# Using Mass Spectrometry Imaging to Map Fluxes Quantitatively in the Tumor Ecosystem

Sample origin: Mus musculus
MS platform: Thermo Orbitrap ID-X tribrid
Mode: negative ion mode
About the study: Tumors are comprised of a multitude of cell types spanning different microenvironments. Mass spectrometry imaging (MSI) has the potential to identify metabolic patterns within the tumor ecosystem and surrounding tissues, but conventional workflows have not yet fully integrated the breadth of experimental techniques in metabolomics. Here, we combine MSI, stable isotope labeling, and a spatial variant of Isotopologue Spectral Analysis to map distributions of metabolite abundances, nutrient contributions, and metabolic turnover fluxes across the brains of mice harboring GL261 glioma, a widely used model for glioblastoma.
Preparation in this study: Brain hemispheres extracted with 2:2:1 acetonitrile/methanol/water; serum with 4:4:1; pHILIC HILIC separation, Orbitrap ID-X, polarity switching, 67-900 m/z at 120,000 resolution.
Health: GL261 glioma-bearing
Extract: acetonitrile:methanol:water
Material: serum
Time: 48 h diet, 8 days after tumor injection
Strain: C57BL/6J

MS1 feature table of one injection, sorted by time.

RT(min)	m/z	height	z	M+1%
4.44	422.991	4.1e3	-	-
4.44	203.039	3.6e3	-	-
4.44	181.028	3.3e3	-	-
4.44	152.884	3.2e3	-	-
4.48	345.013	2.8e4	-	-
4.48	207.055	2.3e4	-	-
4.48	303.012	2.0e4	1	19
4.48	223.084	1.9e4	-	-
4.48	335.116	9.2e3	-	-
4.48	380.990	7.3e3	-	-
4.48	344.016	7.1e3	-	-
4.48	199.049	4.7e3	-	-
4.48	204.057	4.5e3	-	-
4.48	199.030	3.9e3	-	-
4.48	206.052	3.8e3	-	-
4.48	217.102	3.5e3	-	-
4.48	209.067	3.2e3	-	-
4.51	202.050	1.4e4	-	-
4.51	138.860	6.0e3	-	-
4.51	382.988	4.1e3	-	-
4.51	77.970	4.1e3	-	-
4.51	216.099	3.9e3	-	-
4.51	302.016	3.5e3	-	-
4.51	217.032	3.2e3	-	-
4.51	632.175	3.0e3	-	-
4.51	147.031	3.0e3	-	-
4.55	215.033	1.9e4	-	-
4.55	215.035	9.0e3	-	-
4.55	217.030	6.1e3	-	-
4.55	171.067	2.9e3	-	-
4.58	293.177	6.3e4	-	-
4.58	92.036	1.3e4	-	-
4.58	237.127	8.6e3	-	-
4.58	211.933	7.8e3	-	-
4.58	394.858	4.1e3	-	-
4.58	225.026	3.9e3	-	-
4.58	261.076	3.6e3	-	-
4.58	260.073	3.0e3	-	-
4.62	286.913	1.5e5	-	-
4.62	288.909	3.7e4	-	-
4.62	267.076	9.9e3	-	-
4.62	262.080	9.5e3	-	-
4.62	287.912	8.3e3	-	-
4.62	364.890	7.5e3	-	-
4.62	212.931	6.0e3	-	-
4.62	338.896	5.6e3	-	-
4.62	322.009	4.8e3	-	-
4.62	651.144	3.8e3	-	-
4.62	259.069	3.7e3	-	-
4.62	264.086	2.9e3	-	-
4.66	125.900	3.7e4	-	-
4.66	118.993	2.2e4	-	-
4.66	256.059	1.6e4	1	12
4.66	208.941	1.0e4	-	-
4.66	148.048	6.9e3	-	-
4.66	134.869	4.6e3	-	-
4.66	392.883	4.4e3	-	-
4.66	70.947	4.3e3	-	-
4.66	516.326	4.1e3	-	-
4.66	326.962	4.0e3	-	-
4.66	236.108	4.0e3	-	-
4.66	105.019	3.9e3	-	-
4.66	210.954	3.7e3	-	-
4.66	268.904	3.6e3	-	-
4.66	111.009	3.4e3	-	-
4.66	300.040	3.4e3	-	-
4.66	188.093	3.2e3	-	-
4.66	391.887	3.0e3	-	-
4.66	297.156	2.9e3	-	-
4.69	259.131	1.3e5	-	-
4.69	261.137	6.5e4	1	20
4.69	209.935	5.5e4	1	5
4.69	260.134	4.9e4	-	-
4.69	336.899	4.6e4	-	-
4.69	149.047	3.3e4	-	-
4.69	262.140	2.6e4	1	27
4.69	153.999	1.4e4	-	-
4.69	235.016	1.2e4	-	-
4.69	233.924	1.1e4	-	-
4.69	212.928	8.4e3	-	-
4.69	311.915	7.4e3	-	-
4.69	96.922	6.0e3	-	-
4.69	195.044	5.4e3	-	-
4.69	242.081	4.2e3	-	-
4.69	162.077	4.2e3	-	-
4.69	78.960	4.1e3	-	-
4.69	132.956	4.1e3	-	-
4.69	219.039	3.1e3	-	-
4.72	173.057	1.3e5	1	10
4.72	156.006	8.3e4	-	-
4.72	278.056	5.0e4	-	-
4.72	154.948	4.2e4	-	-
4.72	155.046	1.9e4	-	-
4.72	256.062	1.7e4	-	-
4.72	280.052	1.6e4	-	-
4.72	650.141	1.0e4	-	-
4.72	208.942	1.0e4	-	-
4.72	329.153	9.2e3	-	-
4.72	335.902	8.9e3	-	-
4.72	174.956	8.4e3	-	-
4.72	108.029	8.2e3	-	-
4.72	242.078	7.6e3	-	-
4.72	154.869	7.5e3	-	-
4.72	210.938	7.2e3	-	-
4.72	248.082	6.9e3	-	-
4.72	247.075	6.8e3	-	-
4.72	215.006	6.5e3	-	-
4.72	268.901	5.7e3	-	-
4.72	366.886	5.5e3	-	-
4.72	287.914	5.4e3	-	-
4.72	91.032	4.8e3	-	-
4.72	247.078	4.6e3	-	-
4.72	393.278	4.5e3	-	-
4.72	208.943	4.1e3	-	-
4.72	289.909	3.9e3	-	-
4.72	132.871	3.8e3	-	-
4.72	219.037	3.4e3	-	-
4.72	157.052	3.4e3	-	-
4.72	331.150	3.1e3	-	-
4.76	116.051	1.1e5	1	4
4.76	293.115	3.0e4	-	-
4.76	246.059	2.1e4	-	-
4.76	295.121	2.0e4	-	-
4.76	294.118	1.9e4	-	-
4.76	296.124	1.6e4	-	-
4.76	244.065	1.5e4	-	-
4.76	128.035	1.4e4	-	-
4.76	190.039	1.3e4	-	-
4.76	248.079	1.1e4	-	-
4.76	249.082	1.1e4	-	-
4.76	153.030	1.1e4	-	-
4.76	250.086	9.6e3	-	-
4.76	208.939	8.5e3	-	-
4.76	249.085	7.9e3	-	-
4.76	234.924	7.8e3	-	-
4.76	251.089	7.6e3	-	-
4.76	280.054	7.0e3	-	-
4.76	279.039	6.3e3	-	-
4.76	236.105	6.0e3	-	-
4.76	246.072	5.4e3	-	-
4.76	297.127	5.4e3	-	-
4.76	279.041	4.8e3	-	-
4.76	251.092	4.5e3	-	-
4.76	102.056	3.9e3	-	-
4.76	192.036	3.5e3	-	-
4.76	169.100	3.1e3	-	-
4.76	227.004	3.0e3	-	-
4.76	319.034	2.9e3	-	-
4.80	187.098	4.4e4	-	-
4.80	203.089	2.8e4	-	-
4.80	248.054	1.1e4	-	-
4.80	162.839	8.9e3	-	-
4.80	377.048	8.2e3	-	-
4.80	337.898	8.1e3	-	-
4.80	159.093	7.8e3	-	-
4.80	429.155	6.6e3	-	-
4.80	203.092	6.2e3	-	-
4.80	204.080	5.6e3	-	-
4.80	317.037	5.4e3	-	-
4.80	319.000	3.9e3	-	-
4.80	292.892	3.8e3	-	-
4.83	261.041	3.7e4	1	9
4.83	142.066	2.9e4	-	-
4.83	407.173	2.6e4	1	16
4.83	196.065	1.9e4	-	-
4.83	443.150	1.5e4	1	27
4.83	311.912	1.4e4	-	-
4.83	242.060	1.3e4	-	-
4.83	390.886	8.8e3	-	-
4.83	179.056	8.5e3	-	-
4.83	487.114	7.5e3	-	-
4.83	136.893	6.4e3	-	-
4.83	208.930	6.0e3	-	-
4.83	190.041	5.3e3	-	-
4.83	204.081	5.0e3	-	-
4.83	80.975	3.8e3	-	-
4.83	152.999	3.3e3	-	-
4.86	98.967	1.1e5	-	-
4.86	197.810	2.2e4	-	-
4.86	313.909	1.4e4	-	-
4.86	139.045	1.1e4	-	-
4.86	275.935	5.5e3	-	-
4.86	179.058	4.9e3	-	-
4.86	170.997	3.8e3	-	-
4.86	320.996	3.6e3	-	-
4.86	234.931	3.4e3	-	-
4.86	154.871	3.3e3	-	-
4.90	130.958	1.1e5	-	-
4.90	312.910	1.1e5	-	-
4.90	330.920	5.0e4	1	18
4.90	246.058	4.0e4	-	-
4.90	276.932	3.1e4	-	-
4.90	314.906	3.0e4	1	8
4.90	195.811	2.2e4	-	-
4.90	258.921	2.0e4	-	-
4.90	198.954	2.0e4	-	-
4.90	132.954	1.7e4	-	-
4.90	140.976	1.4e4	-	-
4.90	128.999	1.2e4	-	-
4.90	329.923	8.2e3	-	-
